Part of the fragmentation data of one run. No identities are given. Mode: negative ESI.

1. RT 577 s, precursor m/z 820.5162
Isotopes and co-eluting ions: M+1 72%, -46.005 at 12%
60.9455:3
60.9488:5
78.9581:27
96.9690:5
101.8643:2
133.9128:2
152.9952:50
269.2490:100
327.2345:8
405.2432:16
423.2547:7
712.3950:8
712.5309:4

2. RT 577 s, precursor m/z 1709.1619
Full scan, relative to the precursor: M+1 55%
122.0929:3
168.0429:5
224.0678:3
229.1965:3
281.2161:5
281.2491:100
282.2529:18
283.2428:16
284.2432:5
301.6512:9
327.2336:42
328.2350:11
506.3287:6
507.3329:3
712.3015:11
816.5621:17
817.5643:22
839.0021:3

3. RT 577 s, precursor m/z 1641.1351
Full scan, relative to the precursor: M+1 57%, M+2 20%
152.9961:9
168.0435:10
255.2335:67
256.2361:17
281.2484:13
283.2423:45
284.2453:15
295.3903:7
327.2335:100
328.2383:33
464.3143:23
480.3122:10
774.5492:23
775.5528:25
790.5458:17
791.5489:15
889.4670:8
1587.9889:8

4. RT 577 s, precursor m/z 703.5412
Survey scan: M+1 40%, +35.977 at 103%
60.9346:2
60.9378:3
78.9581:100
168.0427:83
375.2325:4
703.5402:21

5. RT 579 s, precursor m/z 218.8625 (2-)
54.2324:44
60.9379:64
60.9409:77
139.0008:38
142.9891:43
157.7645:41
167.0118:38
170.0746:52
174.9908:100
199.0002:54

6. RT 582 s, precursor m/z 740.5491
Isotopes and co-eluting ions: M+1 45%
60.9384:5
60.9417:2
78.9583:6
152.9953:10
171.0067:2
241.2177:35
277.2188:6
278.2220:3
279.2277:2
281.2477:4
282.2536:4
288.2931:100
301.7053:3
740.5455:3

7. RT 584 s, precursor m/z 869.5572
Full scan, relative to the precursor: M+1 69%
60.9367:14
60.9406:31
69.9002:13
78.9579:78
91.9751:16
96.9689:14
241.0120:70
303.2325:100
335.2712:17
377.2530:20
403.2633:77
473.2524:17
530.9179:16
702.5414:18
848.1146:14
869.5551:65

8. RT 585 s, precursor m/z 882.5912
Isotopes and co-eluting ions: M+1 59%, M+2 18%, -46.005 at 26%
73.9584:5
78.9580:10
112.9852:6
152.9960:5
241.0111:8
279.2333:100
283.2638:6
335.2596:39
701.9680:8

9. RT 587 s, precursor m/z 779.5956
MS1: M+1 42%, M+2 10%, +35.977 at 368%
60.9383:11
60.9414:10
78.9581:99
168.0428:100
224.1881:8
241.2176:16
255.2350:10
257.2287:12
258.2338:9
269.2502:50
270.2534:26
301.2190:29
302.2213:26
330.2578:9
388.8905:8
448.3822:7
701.4802:12
719.5686:62

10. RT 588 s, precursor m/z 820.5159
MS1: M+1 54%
60.9406:9
78.9580:27
96.9681:2
152.9952:48
269.2491:100
301.7054:5
327.2335:5
405.2408:19
423.2550:7
502.8534:3
701.2903:6

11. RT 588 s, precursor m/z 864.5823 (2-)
120.2941:30
123.7456:32
127.2554:33
256.9125:35
269.2450:100
283.2424:43
301.7090:78
324.2877:33
327.2301:68
435.0219:45
436.0200:36
651.0489:41
701.6841:49
804.5549:42
996.4230:41
1172.7594:37

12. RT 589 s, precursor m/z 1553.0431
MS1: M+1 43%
135.9706:12
140.0111:23
158.8655:10
196.0370:20
255.2328:88
256.2341:21
281.2493:93
282.2514:23
283.2430:53
327.2334:100
328.2335:38
452.2709:16
478.2948:11
710.2769:26

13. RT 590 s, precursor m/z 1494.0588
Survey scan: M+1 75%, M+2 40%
104.0414:6
140.0119:19
196.0368:11
229.1951:8
255.2335:98
281.2496:76
283.2432:37
301.7101:13
327.2339:100
416.7263:6
452.2799:18
692.8876:7
710.3756:17
762.5142:21
788.5369:12
1199.4750:7

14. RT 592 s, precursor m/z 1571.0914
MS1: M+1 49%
140.0115:18
196.0382:13
229.1945:7
255.2335:100
256.2354:26
281.2490:71
282.2505:22
283.2443:46
284.2446:11
301.6543:18
327.2336:92
328.2373:33
452.2805:11
620.9410:6
710.9890:21
762.5142:9
763.5242:15
789.5428:8

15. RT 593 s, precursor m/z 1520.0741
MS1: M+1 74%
140.0110:12
196.0367:14
229.1952:7
242.0388:5
255.2345:36
259.7715:6
281.2168:6
281.2489:100
283.2438:41
301.7154:7
322.6194:6
327.2335:89
434.0662:6
460.2873:6
478.2953:16
710.6540:18
762.5065:8
788.5275:23

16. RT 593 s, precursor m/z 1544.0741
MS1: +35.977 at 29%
122.6994:3
140.0111:11
196.0367:5
255.2333:100
279.4572:6
283.2431:32
301.6543:9
327.2331:70
358.8868:3
410.6368:3
452.2759:13
711.3724:12
762.5156:22
1261.2142:4

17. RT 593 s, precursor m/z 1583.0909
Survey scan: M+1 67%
117.1272:4
130.8521:4
140.0116:9
166.4167:4
192.0470:5
196.0384:8
255.2335:100
256.2368:25
283.2432:30
284.2465:8
301.6549:12
327.2339:66
328.2375:18
452.2783:10
711.4417:8
762.5172:14
763.5231:11
881.6358:4

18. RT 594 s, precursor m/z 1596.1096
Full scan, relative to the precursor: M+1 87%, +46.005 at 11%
140.0118:11
196.0378:9
253.2183:30
255.2345:43
269.2470:23
281.2492:99
283.2445:45
327.1927:8
327.2336:100
478.2965:12
709.0358:19
716.5366:10
762.5060:8
788.5296:15
804.5547:11
870.9673:7
1333.4863:8

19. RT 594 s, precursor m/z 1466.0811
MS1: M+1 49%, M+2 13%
140.0114:16
196.0383:9
229.1951:7
245.9340:4
255.2050:7
255.2333:100
256.2367:23
283.2430:30
284.2477:5
327.2336:58
328.2348:23
452.2788:12
709.0841:12
762.5165:15
763.5179:16

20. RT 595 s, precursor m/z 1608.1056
140.0113:9
187.7615:4
196.0384:8
229.1967:5
255.2322:10
255.8393:4
281.2166:8
281.2490:100
283.2433:29
301.6364:4
301.6593:12
303.2315:9
327.1937:4
327.2334:68
478.2948:10
605.6713:5
730.0150:5
788.5310:17

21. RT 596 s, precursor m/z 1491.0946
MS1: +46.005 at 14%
140.0118:11
156.1071:4
196.0380:7
229.1966:4
281.2491:100
283.2436:29
327.1931:4
327.2337:72
478.2958:14
687.5570:4
701.8184:5
788.5234:25
1370.9554:5

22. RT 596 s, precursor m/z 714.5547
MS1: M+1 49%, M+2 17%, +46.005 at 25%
59.0128:100
60.9375:11
71.0128:33
85.0284:4
89.0234:82
101.0234:34
113.0234:18
119.0343:33
143.0341:6
179.0565:7
253.2547:6
263.7981:4
296.2583:4
306.8726:4
317.1200:5
534.4869:23
595.9323:4
701.5555:5

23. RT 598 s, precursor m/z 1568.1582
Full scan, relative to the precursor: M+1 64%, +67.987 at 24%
152.9957:16
168.0428:100
169.0458:6
255.2309:15
269.2467:14
281.2464:6
283.2624:22
284.2664:11
301.2163:8
301.7044:11
301.7298:5
327.2322:19
419.2572:5
437.2665:5
687.5458:100
688.5499:86
748.5085:5
805.5645:5

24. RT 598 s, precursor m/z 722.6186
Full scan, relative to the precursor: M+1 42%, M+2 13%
60.9393:2
60.9424:2
78.9580:100
96.9686:2
152.9954:2
168.0426:75
257.2281:2
284.2689:2
301.2177:5
302.2213:6
303.2265:3
702.6729:3
722.6185:36

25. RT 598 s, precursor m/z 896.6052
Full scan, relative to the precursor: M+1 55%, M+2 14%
78.9579:6
279.2334:100
349.2760:38
471.1258:4
543.5682:3
702.6896:5
836.5709:6

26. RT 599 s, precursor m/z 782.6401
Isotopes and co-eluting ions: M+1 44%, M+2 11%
60.9389:13
70.0799:5
78.9580:100
168.0426:88
173.9668:5
269.1742:5
283.2666:5
330.9987:4
358.1491:5
702.1787:7
702.3031:8
722.6202:62
723.6038:5

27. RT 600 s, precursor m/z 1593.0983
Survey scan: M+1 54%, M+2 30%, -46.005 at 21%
152.9954:47
241.0113:3
281.2480:3
283.2650:100
284.2685:26
286.5291:3
301.6498:5
327.2305:8
396.5357:3
410.5283:3
419.2571:28
420.2612:7
437.2667:8
438.2715:3
710.0637:5
710.2081:6
747.4961:12
748.5065:12

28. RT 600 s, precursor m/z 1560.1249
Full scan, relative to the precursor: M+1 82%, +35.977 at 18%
110.0432:2
125.6558:2
168.0429:4
224.0694:3
253.2170:12
255.2333:97
279.2335:100
281.2494:15
301.6555:7
462.3024:2
710.1746:8
742.5405:28
768.5711:3

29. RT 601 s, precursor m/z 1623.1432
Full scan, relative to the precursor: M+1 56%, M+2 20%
168.0426:9
224.0682:9
247.9415:9
255.2332:93
256.2359:15
269.2492:62
270.2505:8
279.2335:100
280.2349:27
283.2406:16
327.2345:42
328.2372:10
494.3242:9
710.4512:15
710.5833:14
742.5435:19
743.5441:15
804.5634:28

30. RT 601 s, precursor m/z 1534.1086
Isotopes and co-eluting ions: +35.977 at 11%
130.8741:3
137.0017:3
168.0424:6
211.7527:3
253.2174:55
255.2332:100
262.2260:3
269.2471:4
279.2337:57
281.2474:6
301.2152:9
480.3105:4
592.8931:3
710.4836:11
710.6240:7
716.5217:16
742.5414:16
1169.7933:4

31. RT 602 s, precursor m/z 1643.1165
152.9951:30
186.7380:4
223.0012:12
240.9882:4
241.0124:52
259.0236:5
259.2408:6
283.2327:6
283.2648:95
297.0358:8
301.6591:13
303.2339:42
315.0504:5
419.2562:17
581.3112:18
701.8716:7
728.0308:4
885.5524:100

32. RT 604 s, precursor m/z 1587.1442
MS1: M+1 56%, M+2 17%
168.0429:5
255.2335:33
256.2359:7
279.2334:100
279.2678:5
280.2363:22
281.2168:3
281.2492:42
282.2498:8
550.4174:3
623.0438:3
711.8022:5
711.9458:4
742.5436:7
743.5462:5
768.5601:8
769.5668:8
1493.0109:3

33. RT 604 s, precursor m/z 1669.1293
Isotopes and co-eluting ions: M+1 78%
152.9953:31
161.9093:3
223.0001:13
241.0124:56
259.2407:5
283.2649:84
297.0360:4
301.6538:10
303.1985:3
303.2338:38
315.0475:4
372.5540:4
419.2595:14
581.3094:13
711.4211:10
885.5533:100
911.5603:6
1428.5033:4

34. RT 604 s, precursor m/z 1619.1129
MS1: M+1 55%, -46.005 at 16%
152.9952:53
241.0114:7
281.2495:19
283.2649:100
284.2690:26
318.2222:3
327.2310:7
419.2578:25
420.2579:7
437.2677:11
463.2307:3
711.3785:8
747.5015:11
748.5070:9
835.5363:4
861.5623:6
1110.6328:3
1409.0133:3

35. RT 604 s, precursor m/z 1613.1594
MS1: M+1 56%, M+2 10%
115.3526:2
152.9943:2
168.0430:6
224.0684:4
262.6563:2
279.2332:100
280.2373:25
281.2489:86
282.2530:17
299.0379:2
301.6501:4
311.3920:3
711.3635:7
768.5568:20
769.5565:14
1131.1150:3

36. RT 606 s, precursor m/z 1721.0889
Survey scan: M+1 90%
152.9953:32
222.9997:8
241.0119:47
259.0207:5
259.2421:3
283.2649:100
284.2652:6
297.0351:9
301.6427:6
303.1967:4
303.2332:40
419.2584:18
468.0624:3
581.3103:14
712.5865:5
747.4940:4
885.5529:79
886.5560:6

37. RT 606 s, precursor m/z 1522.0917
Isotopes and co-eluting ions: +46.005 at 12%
140.0111:7
196.0367:8
241.2165:11
255.2336:68
259.2423:8
275.1995:11
279.2330:20
281.2493:38
283.2626:11
301.7152:9
303.1986:7
303.2335:100
329.2479:9
452.2715:5
710.2702:8
738.5126:12
764.5229:7
1194.5891:5

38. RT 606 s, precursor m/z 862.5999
60.9368:70
60.9400:91
143.0446:43
165.8064:47
213.0144:100
281.2493:87
282.2521:72
298.9879:53
349.9606:53
702.4720:99

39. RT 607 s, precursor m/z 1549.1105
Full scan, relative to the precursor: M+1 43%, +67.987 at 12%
140.0113:16
241.2162:19
255.2334:37
256.2361:10
259.2430:9
260.2449:7
279.2336:28
280.2317:7
281.2491:100
282.2526:27
301.7172:9
303.2339:88
304.2339:23
329.2497:36
330.2523:12
709.9581:8
764.5290:14
765.5292:11

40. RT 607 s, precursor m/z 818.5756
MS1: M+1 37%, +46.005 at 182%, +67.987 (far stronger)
59.0126:4
60.9357:5
60.9389:9
78.9581:16
168.0431:12
224.0701:12
255.2334:100
255.2637:6
257.2293:11
271.8393:4
279.2341:16
281.2492:33
301.2177:30
309.2807:41
311.2767:8
329.2499:8
355.2656:36
701.6297:8

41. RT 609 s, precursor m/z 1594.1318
121.9604:6
142.2573:6
152.9951:49
186.2568:7
226.0054:6
255.2336:58
269.2480:21
279.2336:100
283.2674:75
284.2700:30
327.2334:59
350.9739:7
419.2545:22
420.2573:11
438.2707:8
701.4139:10
742.5469:24
776.5578:24

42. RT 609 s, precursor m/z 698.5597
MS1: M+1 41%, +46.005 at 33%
59.0128:100
60.9423:10
71.0128:40
73.0285:5
78.9583:7
83.0132:5
85.0286:10
89.0234:71
101.0236:41
113.0235:21
119.0341:33
152.9960:8
237.2231:12
255.2345:12
277.2179:5
278.2220:6
280.2663:21
536.5076:25

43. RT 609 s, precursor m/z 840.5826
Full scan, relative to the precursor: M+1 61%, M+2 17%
59.0128:9
60.9391:8
60.9423:16
78.9583:9
110.9223:6
259.2436:7
269.2490:69
303.2337:100
327.2343:12
329.1797:7
333.2804:13
491.4093:6
780.5537:7

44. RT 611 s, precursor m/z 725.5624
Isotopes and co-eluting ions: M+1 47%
60.9384:4
78.9581:100
168.0426:77
701.9304:2
725.5614:32

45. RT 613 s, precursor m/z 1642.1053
139.0112:2
146.3337:3
152.9952:40
175.9542:2
183.4903:3
279.2307:4
283.2651:100
327.2310:6
349.2712:4
419.2579:25
437.2661:11
463.2245:4
511.9312:3
701.8304:3
701.9459:3
747.4976:19
984.3532:3
1634.0916:3

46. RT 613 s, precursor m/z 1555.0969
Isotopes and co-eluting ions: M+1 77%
140.0111:14
152.9955:15
196.0381:14
229.1949:12
239.2382:8
255.2317:17
281.2472:17
283.2397:43
284.2448:13
301.6557:25
327.2340:100
328.2347:25
418.2740:16
436.2860:39
437.2842:9
710.7432:21
746.5220:15
747.5184:24

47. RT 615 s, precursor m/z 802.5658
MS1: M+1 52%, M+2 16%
78.9581:9
140.0114:6
215.2103:50
215.2367:35
253.2172:35
255.2336:54
279.2336:100
281.2498:40
295.2652:25
327.2350:14
389.2263:6
447.2245:5

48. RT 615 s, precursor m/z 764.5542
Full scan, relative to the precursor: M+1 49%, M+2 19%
60.8921:10
78.9579:11
85.9639:4
140.0109:5
177.8462:5
196.0389:7
215.1369:43
215.1619:33
215.2022:4
241.2175:100
255.2332:84
281.2484:25
283.2639:10
301.2178:13
303.2339:36
426.4620:5
480.3124:4
704.5211:13

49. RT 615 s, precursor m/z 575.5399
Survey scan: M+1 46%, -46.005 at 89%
93.1140:26
215.1098:37
215.1633:36
215.2732:26
244.2672:29
266.2504:100
529.5368:84
536.2547:25

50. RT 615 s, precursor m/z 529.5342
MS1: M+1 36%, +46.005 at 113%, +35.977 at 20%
223.2067:35
239.2367:4
240.2335:20
241.2180:13
244.2665:30
266.2496:100
270.2820:17
273.2927:5
282.2441:12
481.5095:8
497.5072:7
499.5216:8
529.5339:31

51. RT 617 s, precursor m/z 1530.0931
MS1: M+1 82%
107.0852:6
140.0113:11
165.2163:6
196.0378:11
219.7716:7
269.2495:6
283.2434:44
327.1928:6
327.2339:100
388.8626:7
418.2692:8
436.2840:37
525.5380:7
701.5372:10
746.5139:36
1034.7603:7

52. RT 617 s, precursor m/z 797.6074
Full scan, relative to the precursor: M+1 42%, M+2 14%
60.9374:5
60.9407:4
63.9240:2
78.9581:4
86.0983:2
138.0309:2
168.0423:3
241.2176:34
288.2932:100
306.2516:2
701.3779:4
737.5844:5

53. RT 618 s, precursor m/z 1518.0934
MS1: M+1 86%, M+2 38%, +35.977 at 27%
140.0111:13
153.5324:6
196.0381:8
269.2472:14
279.2307:18
281.2481:12
283.2437:47
301.2128:6
327.2339:100
436.2816:22
462.2979:11
701.4974:11
746.5132:17
772.5349:16
854.3262:6

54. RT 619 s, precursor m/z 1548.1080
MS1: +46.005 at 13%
140.0119:21
196.0384:16
241.2171:30
255.2344:58
257.2245:13
269.2490:98
277.2159:30
279.2354:55
281.2468:38
283.2358:25
283.2631:60
301.2172:80
301.7105:27
327.2342:100
466.2943:22
710.7499:17
764.5339:20
776.5312:29

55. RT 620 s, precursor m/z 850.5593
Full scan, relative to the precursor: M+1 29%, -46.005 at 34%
60.9392:44
78.9293:14
78.9583:77
125.9629:17
152.9948:48
241.0123:57
255.2331:100
257.0679:16
269.2494:48
270.2529:40
281.2486:44
282.2509:34
283.2423:35
298.2831:17
327.2339:94
411.6683:17
702.3037:21
850.5548:40

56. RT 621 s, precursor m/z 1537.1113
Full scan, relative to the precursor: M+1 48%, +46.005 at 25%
140.0111:12
196.0381:11
255.2313:15
257.2261:17
267.2318:16
279.2343:13
281.2475:16
283.2317:8
283.2644:100
284.2677:28
301.2179:92
301.6581:10
302.2208:28
364.2709:7
480.3110:10
764.5318:16
765.5387:17
1364.4215:7

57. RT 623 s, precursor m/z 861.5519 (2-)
152.9950:20
189.7375:12
241.0096:38
279.2316:50
281.2465:15
283.2662:46
301.6561:28
309.2763:10
434.0271:14
649.0472:14
701.9398:21
861.5608:100
1064.6553:10

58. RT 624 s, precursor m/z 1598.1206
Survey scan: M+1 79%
131.5775:3
140.0111:7
151.0894:4
161.4881:4
196.0370:7
255.2311:15
257.2271:18
281.2460:5
283.2328:7
283.2647:99
285.2585:5
301.2179:100
329.2497:17
480.3095:9
702.1562:5
764.5284:22
895.4963:4
1167.7537:4

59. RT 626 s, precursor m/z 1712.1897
159.3720:3
168.0435:7
224.0686:7
229.1960:6
283.2374:11
283.2683:100
301.7036:8
327.2337:85
508.3432:10
561.3994:3
702.0936:5
796.2456:3
818.5717:51

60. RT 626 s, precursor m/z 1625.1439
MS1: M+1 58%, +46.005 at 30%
140.0116:17
225.0563:14
255.2329:41
267.2316:23
281.2495:100
283.2668:52
284.2667:12
285.2573:27
301.2171:24
327.2338:14
329.2504:92
330.2544:22
711.6710:36

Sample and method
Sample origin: Danio rerio
MS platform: Thermo Q Exactive HF-X Orbitrap
Sample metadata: method: reversed phase C18, positive/negative switching, lipidomics; genotype: wild type; time: 4 weeks; material: muscle; chromatography: Reversed phase; ACQUITY UPLC BEH C18 (100 x 2.1mm,1.7um)
Project: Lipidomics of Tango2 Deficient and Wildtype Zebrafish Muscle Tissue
